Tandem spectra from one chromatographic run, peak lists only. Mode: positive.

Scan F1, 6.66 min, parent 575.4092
84.0949[8] | 133.0913[7] | 204.0877[6] | 217.1942[7] | 233.9393[8] | 234.2012[6] | 235.1341[8] | 238.0454[6] | 246.1085[9] | 277.1703[8] | 293.1699[12] | 297.2397[5] | 303.1806[7] | 305.2099[5] | 306.1334[7] | 309.1424[6] | 330.1873[7] | 335.2551[6] | 359.2131[6] | 379.0685[9] | 392.8663[6] | 403.2297[8] | 438.8947[7] | 448.8278[6] | 491.2187[6] | 492.3391[5] | 514.7715[7] | 515.3469[6] | 528.8282[6] | 543.3248[7] | 554.0236[6] | 565.1201[7] | 573.3794[8] | 575.4134[100]

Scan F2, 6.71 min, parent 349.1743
45.0478[4] | 138.0267[4] | 153.0520[4] | 155.1396[4] | 170.0115[4] | 207.1383[3] | 210.9135[3] | 218.1346[4] | 235.1438[3] | 238.0483[5] | 248.0574[3] | 252.9619[4] | 261.9124[3] | 269.7617[4] | 270.3144[11] | 277.9260[4] | 279.8904[5] | 284.1484[4] | 285.9697[4] | 297.1051[4] | 302.1728[3] | 302.8824[4] | 315.2610[4] | 333.2464[4] | 346.8395[3] | 347.1791[3] | 347.2187[8] | 349.1765[100]

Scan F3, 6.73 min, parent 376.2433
73.0985[8] | 116.0546[8] | 129.0651[8] | 137.0930[8] | 156.1105[8] | 172.1104[13] | 185.1412[7] | 195.1242[5] | 248.0919[7] | 248.1954[7] | 259.2459[6] | 262.1863[7] | 263.9391[7] | 264.1185[9] | 267.1939[8] | 290.7451[9] | 294.1725[7] | 297.2393[6] | 299.1120[8] | 314.9219[7] | 316.9560[7] | 333.1411[7] | 333.2174[7] | 339.0153[11] | 342.2208[5] | 348.4129[8] | 372.3175[8] | 373.2513[11] | 374.2454[9] | 376.2424[100]

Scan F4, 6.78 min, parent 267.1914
62.0199[3] | 123.1097[3] | 127.1122[3] | 136.8275[3] | 139.1467[3] | 147.1395[3] | 155.0623[3] | 159.1213[3] | 178.0344[4] | 183.9084[4] | 196.1262[3] | 203.9200[3] | 206.1342[3] | 210.1656[4] | 213.1101[3] | 214.9591[3] | 216.0635[3] | 218.0427[3] | 221.9066[4] | 238.1743[3] | 249.1997[3] | 251.1949[2] | 254.8108[3] | 259.0184[3] | 259.1049[4] | 264.7513[4] | 265.1044[6] | 265.1433[3] | 267.1926[100]

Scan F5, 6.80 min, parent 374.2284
127.0988[8] | 133.0844[6] | 137.0395[6] | 139.0740[9] | 148.1165[7] | 154.9093[10] | 171.1918[7] | 182.1073[6] | 187.1398[9] | 218.0957[7] | 218.1251[9] | 225.1620[6] | 227.1163[7] | 250.9371[7] | 263.1186[11] | 263.2025[7] | 264.1074[6] | 283.1600[4] | 293.1722[8] | 294.1784[8] | 297.2323[7] | 299.1569[7] | 307.2240[8] | 332.7346[9] | 336.2033[6] | 341.8835[6] | 343.2390[6] | 371.2931[8] | 374.2314[100]

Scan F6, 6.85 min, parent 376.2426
98.9114[3] | 111.0246[3] | 128.9927[3] | 141.0524[3] | 143.0753[3] | 151.0936[3] | 155.1100[3] | 182.1126[3] | 185.0775[3] | 195.1235[3] | 203.0768[5] | 204.0962[3] | 223.2041[3] | 226.9453[3] | 252.1649[3] | 262.2830[3] | 263.1346[4] | 265.9217[3] | 267.1924[5] | 274.9348[3] | 276.2068[3] | 278.1717[3] | 281.0571[3] | 281.2440[3] | 307.8943[3] | 312.0289[4] | 316.2188[3] | 319.1775[3] | 333.2072[3] | 338.8871[3] | 342.9624[3] | 355.2257[3] | 355.3870[4] | 374.1774[3] | 374.2307[31] | 376.2452[100]

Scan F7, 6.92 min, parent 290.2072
83.0704[1] | 116.1103[2] | 124.9449[2] | 127.1503[2] | 144.0750[1] | 160.1355[2] | 178.0782[1] | 181.0477[2] | 181.1602[1] | 184.8406[1] | 186.0114[1] | 194.9545[1] | 211.0898[2] | 213.1652[1] | 214.0815[1] | 220.9332[3] | 262.8924[1] | 273.0437[1] | 273.7348[1] | 274.1004[2] | 276.8388[2] | 287.3137[2] | 288.2696[1] | 288.3174[4] | 290.2088[100]

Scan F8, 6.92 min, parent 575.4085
124.0056[5] | 149.0236[6] | 220.9351[5] | 224.0939[5] | 263.1248[5] | 268.7754[6] | 290.2036[10] | 306.1796[9] | 307.1893[4] | 309.1001[6] | 309.1476[10] | 311.2544[19] | 312.2624[12] | 316.1485[5] | 325.1721[6] | 349.1822[4] | 367.1778[4] | 375.2108[4] | 438.9193[5] | 443.2957[4] | 460.8163[5] | 462.2886[5] | 464.8296[5] | 467.2357[5] | 479.1062[5] | 498.8257[5] | 515.3176[6] | 518.7660[5] | 533.1663[4] | 537.0150[4] | 573.3512[3] | 575.4147[100]

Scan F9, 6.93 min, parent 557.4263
123.9923[2] | 212.0625[3] | 220.9321[2] | 231.1409[3] | 261.1913[3] | 268.1363[3] | 270.1377[3] | 270.3144[2] | 287.1319[3] | 289.1821[3] | 289.2469[2] | 289.8769[2] | 290.2094[100] | 290.2972[3] | 291.2132[21] | 292.2109[3] | 293.1727[18] | 294.1757[3] | 331.8164[3] | 340.1961[3] | 353.1916[3] | 376.3181[2] | 386.2158[3] | 397.1141[2] | 428.1823[3] | 441.3201[3] | 449.0002[3] | 467.2357[2] | 479.3549[3] | 498.2257[3] | 507.7778[2] | 516.0904[2] | 543.3892[2] | 554.3679[3] | 554.8644[6] | 555.3632[2]

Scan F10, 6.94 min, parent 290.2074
97.9359[2] | 100.0447[2] | 121.1016[2] | 132.9350[2] | 158.8701[2] | 160.1352[3] | 178.0831[2] | 181.0461[2] | 207.8376[2] | 207.8892[2] | 211.0577[2] | 214.0056[2] | 215.0287[2] | 218.0952[2] | 220.9300[1] | 223.9030[2] | 230.0707[2] | 258.8515[2] | 273.2210[3] | 287.3094[3] | 288.1923[2] | 288.3188[3] | 290.2081[100]

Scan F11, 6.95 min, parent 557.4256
105.0690[4] | 129.9754[5] | 165.0653[5] | 175.1250[4] | 187.0768[5] | 203.0821[4] | 222.2710[4] | 223.0907[5] | 233.0660[4] | 240.9215[5] | 253.0122[5] | 253.1072[5] | 288.2017[4] | 290.2074[100] | 291.2115[12] | 292.9138[4] | 293.0996[4] | 293.1699[22] | 294.1776[7] | 307.1992[8] | 319.1988[4] | 320.0456[5] | 326.1594[5] | 344.1718[5] | 368.2154[5] | 389.1976[5] | 404.3567[4] | 428.2560[6] | 453.8415[6] | 494.1864[5] | 501.3194[5] | 501.8256[4] | 540.4374[4] | 554.3660[7] | 554.8519[5] | 555.3816[5]

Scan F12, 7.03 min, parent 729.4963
164.0546[7] | 226.9484[8] | 294.1863[9] | 312.2577[6] | 316.2198[15] | 342.9036[8] | 373.2554[8] | 374.2249[12] | 376.2446[100] | 376.3166[8] | 377.2512[35] | 377.3268[7] | 378.2556[20] | 400.8833[7] | 417.8106[8] | 503.1338[7] | 585.0601[6] | 602.7631[6] | 606.0462[8] | 610.3605[7] | 634.7299[8] | 645.7145[8] | 678.2902[7] | 727.4810[5]

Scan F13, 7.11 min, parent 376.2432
134.0965[7] | 138.8839[6] | 154.0929[6] | 173.0534[7] | 177.0453[6] | 187.8510[7] | 194.8517[8] | 195.1183[12] | 201.0850[7] | 202.0838[6] | 227.1102[8] | 262.1110[10] | 264.1105[8] | 266.1424[6] | 267.2261[7] | 268.1494[8] | 268.1951[6] | 269.1901[9] | 290.2038[9] | 293.1713[5] | 296.2688[7] | 297.8398[8] | 313.9373[6] | 314.2070[10] | 315.1869[6] | 342.2220[6] | 352.9936[11] | 355.2182[14] | 373.2628[6] | 373.6898[12] | 374.2326[41] | 376.2462[100]

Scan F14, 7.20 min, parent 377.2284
113.9417[5] | 132.9719[5] | 135.0501[6] | 143.0880[6] | 184.0299[4] | 187.0744[4] | 189.0887[8] | 190.1246[5] | 206.1143[6] | 218.8546[5] | 225.0783[5] | 263.8681[5] | 264.1268[5] | 264.1557[4] | 267.2401[6] | 268.1528[4] | 276.0845[6] | 289.8873[5] | 296.9338[6] | 298.3450[4] | 303.1009[4] | 310.8735[5] | 311.2526[4] | 311.9095[5] | 312.3631[4] | 316.2195[4] | 317.2255[4] | 328.0498[5] | 337.1820[4] | 341.0633[4] | 374.2538[9] | 374.3519[4] | 375.1906[5] | 375.2348[6] | 375.2762[4] | 377.2312[100]

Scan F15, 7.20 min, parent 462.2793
107.8951[7] | 135.1151[8] | 137.0581[6] | 151.1499[7] | 152.9438[6] | 160.1171[9] | 163.1153[6] | 180.1412[7] | 188.0475[7] | 190.1219[6] | 207.1213[7] | 209.1208[6] | 226.9483[9] | 228.1462[8] | 244.9765[8] | 256.1406[7] | 280.1204[7] | 283.1598[6] | 291.1492[7] | 309.3804[8] | 322.2076[8] | 326.1632[8] | 326.9189[6] | 327.8480[11] | 342.2589[6] | 350.1427[7] | 395.2447[7] | 400.2429[16] | 402.2608[13] | 403.0096[9] | 406.8587[9] | 422.9602[6] | 436.9996[7] | 447.3911[6] | 460.2692[14] | 462.2802[100]

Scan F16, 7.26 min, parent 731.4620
191.1438[6] | 211.9058[7] | 255.0520[6] | 325.7355[7] | 361.2598[5] | 363.1841[5] | 373.2431[6] | 375.2015[6] | 376.2412[9] | 376.7812[7] | 377.2300[100] | 377.3097[4] | 378.2285[18] | 379.2365[13] | 379.2809[5] | 380.3398[6] | 380.9203[4] | 381.3302[5] | 383.2292[6] | 436.1090[7] | 436.2337[5] | 463.2858[5] | 465.1597[5] | 510.3864[6] | 551.1454[5] | 594.7363[5] | 600.1603[5] | 616.8324[5] | 625.3685[5] | 638.7026[8] | 672.8263[6] | 674.6912[6]

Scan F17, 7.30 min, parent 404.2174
136.9229[4] | 165.0246[3] | 197.0414[3] | 201.8815[4] | 206.0543[4] | 218.1543[4] | 224.0590[5] | 225.0662[4] | 232.9265[4] | 240.7519[4] | 242.0738[3] | 250.0266[4] | 254.2772[4] | 257.8058[4] | 267.1985[4] | 302.2098[4] | 303.2098[9] | 324.1644[4] | 344.2498[5] | 349.2083[4] | 364.1978[3] | 365.0262[4] | 365.1745[5] | 375.7932[3] | 382.1911[17] | 400.2018[4] | 400.2296[3] | 402.2713[4] | 402.3811[5] | 404.2184[100]

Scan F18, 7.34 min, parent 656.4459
150.1042[7] | 168.0603[7] | 184.0729[8] | 190.0805[11] | 215.1106[8] | 232.8110[7] | 261.7319[10] | 276.1172[7] | 277.1832[6] | 285.1119[7] | 290.9723[7] | 293.1797[6] | 302.2082[71] | 303.2134[19] | 304.2207[7] | 321.1398[7] | 369.2552[6] | 374.2977[7] | 375.3070[7] | 376.2354[7] | 377.2269[100] | 377.2953[7] | 377.4229[6] | 377.9954[7] | 378.2279[35] | 378.3089[7] | 388.2476[19] | 392.3181[7] | 416.4361[7] | 448.2539[7] | 514.7753[8] | 521.1483[6] | 526.7289[8] | 527.7205[7] | 603.1531[8] | 628.5282[10]

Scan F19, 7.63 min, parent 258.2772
112.0860[5] | 117.0923[8] | 149.0113[7] | 152.9435[6] | 185.0461[5] | 194.0660[7] | 200.0333[7] | 200.0812[7] | 207.1667[6] | 217.0790[7] | 227.0588[5] | 227.1728[6] | 233.0538[6] | 240.2670[12] | 240.8844[5] | 245.9519[8] | 256.2354[6] | 256.2628[34] | 258.2780[100]

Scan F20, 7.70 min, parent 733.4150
163.1079[6] | 194.0805[8] | 208.0962[6] | 226.9532[7] | 272.0179[6] | 274.0385[5] | 293.9035[7] | 299.1711[5] | 304.0597[19] | 307.0608[7] | 314.0577[14] | 316.0463[7] | 384.1348[5] | 388.7907[6] | 398.1730[9] | 399.1636[6] | 400.1681[11] | 407.4617[5] | 415.2035[7] | 416.1848[13] | 417.1882[6] | 418.1784[7] | 433.2647[6] | 452.5169[7] | 453.3174[7] | 477.2664[6] | 481.3622[5] | 483.2066[7] | 488.3125[6] | 542.2452[7] | 546.9036[6] | 590.4069[7] | 621.2960[7] | 660.8900[7] | 671.3837[5] | 733.4184[100]

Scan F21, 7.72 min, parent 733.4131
167.0639[9] | 208.0974[9] | 226.9518[7] | 270.0381[8] | 288.0304[8] | 304.0592[19] | 306.0544[12] | 306.2141[11] | 314.0589[11] | 316.0513[9] | 322.6943[10] | 388.2379[8] | 398.1743[7] | 399.1764[13] | 400.1836[21] | 402.1244[8] | 416.1810[26] | 417.1839[9] | 418.1914[13] | 424.9036[8] | 453.3135[9] | 474.2800[7] | 554.7700[11] | 560.8713[8] | 611.3062[8] | 622.3041[12] | 623.2840[11] | 660.2250[8] | 660.8286[7] | 666.7151[9] | 672.7102[8] | 672.7515[8] | 672.8547[8] | 676.7581[10] | 710.8886[8] | 733.4206[100]

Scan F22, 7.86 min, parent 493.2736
115.0382[6] | 121.1038[7] | 124.0520[6] | 168.0525[9] | 182.0800[7] | 183.0610[8] | 184.0701[7] | 186.0872[8] | 207.0565[6] | 225.1973[9] | 239.1270[7] | 241.1395[7] | 250.1396[6] | 251.0911[6] | 269.7875[6] | 272.1496[6] | 280.1498[6] | 282.1855[6] | 310.2030[8] | 319.3090[9] | 323.1436[6] | 353.9846[6] | 356.9113[7] | 381.1492[11] | 423.1723[6] | 433.8839[6] | 435.2672[8] | 437.1319[7] | 449.8521[6] | 450.8361[8] | 468.8024[6] | 479.4019[7] | 490.3095[6] | 491.3272[8] | 491.3731[7] | 493.2768[100]

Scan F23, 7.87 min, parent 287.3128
47.9683[15] | 123.0830[16] | 141.9471[17] | 147.0837[17] | 173.0976[15] | 173.1291[15] | 185.0759[17] | 220.9317[40] | 222.9035[15] | 243.1763[18] | 244.2414[15] | 261.0913[18] | 262.9405[21] | 282.3059[18] | 285.2966[20] | 287.3125[100]

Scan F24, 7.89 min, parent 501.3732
158.9630[8] | 165.0577[6] | 174.0364[6] | 177.0848[6] | 226.9496[16] | 297.1460[7] | 308.1943[7] | 322.8611[5] | 335.2182[5] | 362.9338[5] | 379.1570[5] | 385.2267[9] | 411.8148[6] | 431.1565[6] | 434.8464[7] | 454.8174[5] | 456.3381[6] | 467.3300[8] | 481.1337[7] | 498.1854[6] | 498.8831[8] | 501.3755[100]

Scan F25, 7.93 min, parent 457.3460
162.9042[4] | 167.0684[4] | 173.9970[4] | 234.8592[3] | 236.1698[4] | 277.1003[3] | 281.2003[3] | 292.8254[3] | 301.1425[4] | 302.1518[3] | 324.8902[3] | 325.8649[4] | 357.2551[3] | 378.9865[3] | 386.2156[3] | 387.2391[3] | 392.8537[3] | 414.7968[3] | 420.3441[4] | 424.2664[4] | 430.2809[3] | 455.2929[4] | 455.4419[3] | 457.3471[100]

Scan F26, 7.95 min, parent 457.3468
184.2134[4] | 243.2474[4] | 246.9365[5] | 288.9222[5] | 293.0948[5] | 295.2042[4] | 311.8320[4] | 337.1197[4] | 373.2127[5] | 375.0336[4] | 375.3613[4] | 419.8916[4] | 422.4362[4] | 428.0383[4] | 454.6607[4] | 455.3078[5] | 457.3456[100]

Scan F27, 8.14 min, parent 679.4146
56.9553[1] | 158.9657[1] | 162.8890[1] | 217.1501[1] | 219.1738[1] | 226.9496[1] | 301.1859[1] | 302.1901[1] | 314.1347[1] | 323.1732[1] | 335.1565[1] | 348.6953[1] | 361.8884[1] | 377.1487[1] | 399.2190[1] | 401.2322[2] | 409.2263[2] | 418.1154[1] | 430.3638[2] | 443.2791[1] | 448.2036[1] | 452.9606[1] | 491.2625[1] | 495.8387[1] | 506.0930[1] | 534.7852[1] | 599.0401[1] | 605.5411[1] | 607.7421[1] | 610.1781[1] | 616.9072[1] | 625.7823[1] | 653.2662[2] | 677.3967[1] | 677.4546[1] | 679.4194[100]

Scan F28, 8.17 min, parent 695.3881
182.0857[2] | 220.9352[2] | 271.1496[2] | 284.7460[2] | 288.9222[2] | 295.1256[2] | 320.1494[2] | 364.2093[2] | 378.0808[2] | 391.4321[2] | 402.8380[2] | 403.1895[2] | 420.8670[2] | 424.8920[1] | 437.3031[2] | 467.2444[2] | 496.5304[2] | 508.3028[2] | 521.3577[2] | 543.8303[2] | 550.8284[2] | 592.7099[2] | 603.0461[2] | 622.7491[2] | 673.9530[2] | 691.4493[4] | 692.0375[2] | 692.4407[2] | 692.4802[1] | 693.4808[2] | 693.6840[2] | 695.3922[100]

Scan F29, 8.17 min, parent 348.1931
158.1237[2] | 199.0300[3] | 203.1481[5] | 204.1416[2] | 219.1746[22] | 220.1744[5] | 220.9411[4] | 227.1042[2] | 237.1311[3] | 247.1054[3] | 253.0601[3] | 259.0600[3] | 297.1120[3] | 300.8838[2] | 301.1566[2] | 308.8973[3] | 317.1410[10] | 319.1563[2] | 320.9012[2] | 322.1324[3] | 331.1969[3] | 335.1526[11] | 336.1534[5] | 348.1945[100]

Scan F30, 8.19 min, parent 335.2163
121.1106[6] | 125.9813[5] | 127.0404[6] | 135.1032[5] | 153.0515[5] | 162.9729[5] | 166.8089[4] | 174.8988[5] | 175.8160[6] | 211.1853[5] | 219.2109[6] | 221.9154[6] | 223.0916[9] | 224.0999[4] | 224.1312[13] | 225.1294[8] | 239.1581[5] | 240.8972[6] | 250.9338[4] | 258.2790[5] | 289.2166[5] | 292.2659[6] | 301.2913[6] | 304.9921[5] | 307.1264[5] | 317.2147[6] | 332.3460[7] | 333.1592[4] | 333.2121[9] | 335.2183[100]

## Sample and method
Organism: Cyanobacteria
Mass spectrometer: maXis
Study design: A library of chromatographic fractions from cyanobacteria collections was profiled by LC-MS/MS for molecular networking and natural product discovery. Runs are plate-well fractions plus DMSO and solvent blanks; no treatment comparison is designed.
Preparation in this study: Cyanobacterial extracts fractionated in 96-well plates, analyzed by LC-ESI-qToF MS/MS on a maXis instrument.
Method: LC-ESI-qToF MS/MS, maXis
Project: Cyanobacteria
Accession: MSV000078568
